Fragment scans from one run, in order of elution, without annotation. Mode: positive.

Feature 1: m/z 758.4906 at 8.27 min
| m/z | rel. int. |
|---|---|
| 758.4894 | 100 |
| 756.4557 | 4 |
| 729.4806 | 4 |
| 755.4559 | 3 |
| 117.0905 | 3 |
| 175.1317 | 2 |
| 313.2043 | 2 |
| 115.0802 | 2 |
| 103.0387 | 2 |
| 722.9556 | 2 |

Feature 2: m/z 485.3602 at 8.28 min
| m/z | rel. int. |
|---|---|
| 485.3588 | 100 |
| 483.3826 | 15 |
| 279.1706 | 7 |
| 308.0512 | 6 |
| 174.0920 | 5 |
| 362.2174 | 5 |
| 193.1166 | 5 |
| 353.1454 | 5 |
| 390.8346 | 5 |
| 139.0510 | 5 |

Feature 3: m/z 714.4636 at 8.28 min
| m/z | rel. int. |
|---|---|
| 714.4631 | 100 |
| 175.1329 | 3 |
| 117.0919 | 3 |
| 389.2509 | 3 |
| 177.1136 | 2 |
| 685.4665 | 2 |
| 685.9502 | 2 |
| 108.0842 | 2 |
| 678.4330 | 2 |
| 87.0430 | 2 |

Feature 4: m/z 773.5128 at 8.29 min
| m/z | rel. int. |
|---|---|
| 773.5121 | 100 |
| 117.0922 | 5 |
| 770.4771 | 4 |
| 87.0457 | 3 |
| 291.2245 | 2 |
| 770.9821 | 2 |
| 274.2072 | 2 |
| 737.4469 | 2 |
| 157.1224 | 2 |
| 769.4814 | 2 |

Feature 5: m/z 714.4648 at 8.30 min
| m/z | rel. int. |
|---|---|
| 714.4640 | 100 |
| 685.4586 | 2 |
| 117.0904 | 2 |
| 175.1319 | 2 |
| 685.9612 | 2 |
| 686.4573 | 1 |
| 233.1748 | 1 |
| 686.9559 | 1 |
| 87.0452 | 1 |
| 361.1818 | 1 |

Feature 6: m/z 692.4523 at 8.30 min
| m/z | rel. int. |
|---|---|
| 692.4504 | 100 |
| 175.1332 | 3 |
| 663.4478 | 3 |
| 663.9453 | 3 |
| 117.0905 | 2 |
| 233.1718 | 2 |
| 664.4554 | 2 |
| 108.0846 | 2 |
| 665.4060 | 2 |
| 215.1465 | 2 |

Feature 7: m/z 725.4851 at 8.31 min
| m/z | rel. int. |
|---|---|
| 723.4500 | 100 |
| 695.4189 | 84 |
| 115.0769 | 65 |
| 692.9536 | 60 |
| 389.2547 | 56 |
| 696.4264 | 53 |
| 522.2982 | 51 |
| 175.1314 | 50 |
| 722.9613 | 47 |
| 289.1230 | 45 |

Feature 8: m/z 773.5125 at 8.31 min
| m/z | rel. int. |
|---|---|
| 773.5131 | 100 |
| 736.9711 | 9 |
| 186.1240 | 5 |
| 770.4874 | 5 |
| 117.0898 | 5 |
| 157.1236 | 5 |
| 737.4652 | 4 |
| 363.1919 | 4 |
| 736.4844 | 4 |
| 377.1737 | 3 |

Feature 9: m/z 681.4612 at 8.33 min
| m/z | rel. int. |
|---|---|
| 549.3337 | 100 |
| 433.2423 | 92 |
| 491.2816 | 80 |
| 375.1979 | 77 |
| 607.3691 | 65 |
| 103.0395 | 62 |
| 665.4131 | 51 |
| 608.3682 | 48 |
| 434.2468 | 40 |
| 117.0926 | 36 |

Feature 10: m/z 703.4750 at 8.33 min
| m/z | rel. int. |
|---|---|
| 361.1854 | 100 |
| 700.4370 | 83 |
| 477.2736 | 81 |
| 419.2297 | 62 |
| 147.0646 | 60 |
| 103.0395 | 56 |
| 371.2418 | 51 |
| 651.3965 | 44 |
| 117.0914 | 42 |
| 535.3144 | 39 |

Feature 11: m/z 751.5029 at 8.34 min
| m/z | rel. int. |
|---|---|
| 751.5018 | 100 |
| 714.9654 | 6 |
| 117.0899 | 5 |
| 749.4987 | 5 |
| 693.4626 | 4 |
| 714.4708 | 4 |
| 715.4688 | 4 |
| 685.4568 | 3 |
| 389.2428 | 3 |
| 449.2977 | 3 |

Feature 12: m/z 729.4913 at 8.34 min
| m/z | rel. int. |
|---|---|
| 729.4886 | 100 |
| 692.4552 | 10 |
| 306.2847 | 6 |
| 215.1446 | 4 |
| 389.2536 | 4 |
| 637.3629 | 3 |
| 463.2808 | 3 |
| 131.0737 | 3 |
| 233.1714 | 3 |
| 692.9559 | 3 |

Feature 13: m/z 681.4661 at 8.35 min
| m/z | rel. int. |
|---|---|
| 549.3354 | 100 |
| 433.2437 | 84 |
| 491.2876 | 76 |
| 375.2014 | 72 |
| 103.0397 | 69 |
| 117.0909 | 65 |
| 434.2444 | 60 |
| 607.3738 | 46 |
| 665.4158 | 45 |
| 620.0823 | 38 |

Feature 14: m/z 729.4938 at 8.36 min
| m/z | rel. int. |
|---|---|
| 729.4920 | 100 |
| 692.4588 | 8 |
| 692.9564 | 7 |
| 727.4753 | 5 |
| 659.3071 | 4 |
| 115.0784 | 4 |
| 306.2781 | 3 |
| 429.2878 | 3 |
| 693.4551 | 3 |
| 331.2097 | 3 |

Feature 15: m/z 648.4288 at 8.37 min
| m/z | rel. int. |
|---|---|
| 648.4255 | 100 |
| 612.4196 | 70 |
| 645.4707 | 63 |
| 612.9220 | 43 |
| 613.4200 | 37 |
| 646.4801 | 27 |
| 301.2105 | 20 |
| 108.0859 | 19 |
| 90.0632 | 17 |
| 175.1350 | 15 |

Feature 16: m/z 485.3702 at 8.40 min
| m/z | rel. int. |
|---|---|
| 485.3705 | 100 |
| 483.3951 | 10 |
| 482.3865 | 4 |
| 115.0481 | 4 |
| 467.3488 | 4 |
| 252.1612 | 4 |
| 148.1119 | 4 |
| 214.9933 | 4 |
| 261.1084 | 4 |
| 131.0746 | 4 |

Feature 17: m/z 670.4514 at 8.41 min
| m/z | rel. int. |
|---|---|
| 670.4495 | 100 |
| 641.9503 | 8 |
| 641.4451 | 7 |
| 117.0914 | 3 |
| 331.1821 | 2 |
| 642.4510 | 2 |
| 447.3028 | 2 |
| 621.3994 | 2 |
| 157.1316 | 2 |
| 389.2281 | 2 |

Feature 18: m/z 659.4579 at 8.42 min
| m/z | rel. int. |
|---|---|
| 117.0554 | 100 |
| 389.2272 | 99 |
| 447.2635 | 92 |
| 621.3967 | 88 |
| 563.3522 | 77 |
| 505.3073 | 72 |
| 117.0927 | 66 |
| 448.2772 | 43 |
| 157.1249 | 42 |
| 506.3132 | 41 |

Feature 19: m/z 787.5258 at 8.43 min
| m/z | rel. int. |
|---|---|
| 787.5252 | 100 |
| 117.0944 | 3 |
| 175.1358 | 3 |
| 108.0879 | 2 |
| 758.5191 | 2 |
| 291.2179 | 2 |
| 449.2442 | 2 |
| 391.2006 | 2 |
| 103.0420 | 2 |
| 487.3544 | 2 |

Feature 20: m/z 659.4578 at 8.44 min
| m/z | rel. int. |
|---|---|
| 505.3141 | 100 |
| 117.0555 | 97 |
| 563.3507 | 90 |
| 447.2661 | 88 |
| 331.1803 | 62 |
| 659.4621 | 57 |
| 389.2572 | 49 |
| 621.3967 | 43 |
| 314.1670 | 41 |
| 117.0928 | 41 |

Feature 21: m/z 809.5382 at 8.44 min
| m/z | rel. int. |
|---|---|
| 809.5378 | 100 |
| 175.1354 | 4 |
| 780.5624 | 3 |
| 137.1172 | 3 |
| 233.1769 | 3 |
| 781.0233 | 3 |
| 493.2916 | 3 |
| 377.1885 | 3 |
| 103.0463 | 3 |
| 157.1253 | 3 |

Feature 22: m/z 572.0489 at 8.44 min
| m/z | rel. int. |
|---|---|
| 572.0474 | 100 |
| 569.5391 | 18 |
| 389.2620 | 15 |
| 447.3045 | 15 |
| 147.0854 | 15 |
| 313.2029 | 14 |
| 493.3029 | 13 |
| 363.1560 | 13 |
| 487.3353 | 12 |
| 567.3437 | 12 |

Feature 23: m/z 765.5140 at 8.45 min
| m/z | rel. int. |
|---|---|
| 765.5106 | 100 |
| 117.0931 | 3 |
| 103.0410 | 2 |
| 736.5010 | 2 |
| 737.0151 | 2 |
| 695.4293 | 2 |
| 313.2043 | 2 |
| 463.2694 | 2 |
| 157.1034 | 2 |
| 108.0847 | 2 |

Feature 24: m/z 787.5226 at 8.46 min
| m/z | rel. int. |
|---|---|
| 787.5219 | 100 |
| 333.1559 | 4 |
| 447.2976 | 3 |
| 108.0865 | 2 |
| 233.1777 | 2 |
| 505.3417 | 2 |
| 275.1096 | 2 |
| 133.0846 | 2 |
| 391.1960 | 2 |
| 759.5318 | 2 |

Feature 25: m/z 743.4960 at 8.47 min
| m/z | rel. int. |
|---|---|
| 743.4958 | 100 |
| 117.0906 | 3 |
| 115.0786 | 2 |
| 233.1775 | 1 |
| 714.4964 | 1 |
| 741.9681 | 1 |
| 419.2383 | 1 |
| 361.1869 | 1 |
| 303.1403 | 1 |
| 355.2548 | 1 |

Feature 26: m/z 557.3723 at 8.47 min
| m/z | rel. int. |
|---|---|
| 557.3732 | 100 |
| 301.2150 | 31 |
| 117.0945 | 20 |
| 389.2547 | 17 |
| 534.3632 | 17 |
| 554.7151 | 17 |
| 461.2871 | 17 |
| 393.2131 | 16 |
| 515.1750 | 16 |
| 89.0628 | 15 |

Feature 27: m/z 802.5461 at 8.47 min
| m/z | rel. int. |
|---|---|
| 802.5460 | 100 |
| 766.0140 | 4 |
| 799.0255 | 4 |
| 175.1351 | 3 |
| 189.1128 | 3 |
| 801.0141 | 3 |
| 102.0664 | 3 |
| 115.0775 | 3 |
| 117.0930 | 3 |
| 800.0194 | 3 |

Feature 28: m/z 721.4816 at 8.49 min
| m/z | rel. int. |
|---|---|
| 721.4807 | 100 |
| 117.0915 | 3 |
| 692.4724 | 3 |
| 108.0858 | 2 |
| 186.1287 | 2 |
| 233.1763 | 2 |
| 692.9788 | 2 |
| 375.2013 | 2 |
| 491.2863 | 2 |
| 137.1078 | 2 |

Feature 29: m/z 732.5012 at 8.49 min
| m/z | rel. int. |
|---|---|
| 419.2317 | 100 |
| 651.4026 | 68 |
| 709.4419 | 61 |
| 361.1857 | 57 |
| 147.0667 | 56 |
| 205.1085 | 54 |
| 477.2725 | 54 |
| 535.3163 | 53 |
| 117.0920 | 52 |
| 710.4438 | 51 |

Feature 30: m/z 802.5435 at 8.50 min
| m/z | rel. int. |
|---|---|
| 802.5417 | 100 |
| 799.5155 | 6 |
| 157.1042 | 5 |
| 769.5046 | 4 |
| 595.3722 | 4 |
| 742.4929 | 4 |
| 766.0040 | 4 |
| 117.0940 | 3 |
| 800.5212 | 3 |
| 175.1319 | 3 |

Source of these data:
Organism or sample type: Mus musculus
Acquired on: maXis
Time: day of treatment: d4
Treatment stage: Treatment
Treatment: 2FL in drinking water
Method: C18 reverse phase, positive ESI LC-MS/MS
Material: feces
